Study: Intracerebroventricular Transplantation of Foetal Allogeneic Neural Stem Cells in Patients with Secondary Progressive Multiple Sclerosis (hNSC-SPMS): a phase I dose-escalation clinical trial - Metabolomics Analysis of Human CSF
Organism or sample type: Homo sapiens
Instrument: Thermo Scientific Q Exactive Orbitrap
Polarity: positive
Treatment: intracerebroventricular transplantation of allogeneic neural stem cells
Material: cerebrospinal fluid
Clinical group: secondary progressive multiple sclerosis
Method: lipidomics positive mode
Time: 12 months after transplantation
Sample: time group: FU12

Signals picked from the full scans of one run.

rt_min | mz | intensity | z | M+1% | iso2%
4.47 | 424.364 | 1.7e4 | - | - | -
4.49 | 264.148 | 3.3e4 | - | - | -
4.49 | 570.458 | 2.0e4 | - | - | -
4.49 | 282.122 | 1.3e4 | - | - | -
4.49 | 401.160 | 1.3e4 | - | - | -
4.49 | 672.241 | 1.2e4 | - | - | -
4.51 | 776.232 | 1.3e4 | - | - | -
4.53 | 433.332 | 1.3e4 | - | - | -
4.55 | 203.093 | 3.9e4 | - | - | -
4.55 | 528.323 | 1.6e4 | - | - | -
4.55 | 634.452 | 1.5e4 | - | - | -
4.55 | 248.050 | 1.4e4 | - | - | -
4.55 | 202.068 | 1.3e4 | - | - | -
4.58 | 418.222 | 1.5e5 | - | - | -
4.58 | 170.154 | 3.5e4 | - | - | -
4.58 | 204.020 | 2.8e4 | - | - | -
4.58 | 520.185 | 1.5e4 | - | - | -
4.58 | 205.117 | 1.3e4 | - | - | -
4.60 | 437.237 | 3.2e4 | - | - | -
4.60 | 302.305 | 1.8e4 | - | - | -
4.60 | 439.188 | 1.3e4 | - | - | -
4.60 | 171.113 | 1.2e4 | - | - | -
4.62 | 433.108 | 2.8e4 | - | - | -
4.62 | 472.132 | 2.3e4 | - | - | -
4.64 | 257.168 | 2.6e4 | - | - | -
4.64 | 397.142 | 2.3e4 | - | - | -
4.64 | 218.943 | 2.0e4 | - | - | -
4.64 | 366.976 | 2.0e4 | - | - | -
4.64 | 452.123 | 1.9e4 | - | - | -
4.64 | 136.940 | 1.8e4 | - | - | -
4.64 | 614.484 | 1.5e4 | - | - | -
4.66 | 720.410 | 3.3e4 | - | - | -
4.66 | 490.316 | 2.7e4 | - | - | -
4.66 | 460.128 | 2.0e4 | - | - | -
4.66 | 316.920 | 1.7e4 | - | - | -
4.66 | 186.149 | 1.6e4 | - | - | -
4.66 | 300.167 | 1.5e4 | - | - | -
4.69 | 212.037 | 1.7e4 | - | - | -
4.69 | 457.199 | 1.6e4 | - | - | -
4.69 | 710.962 | 1.6e4 | - | - | -
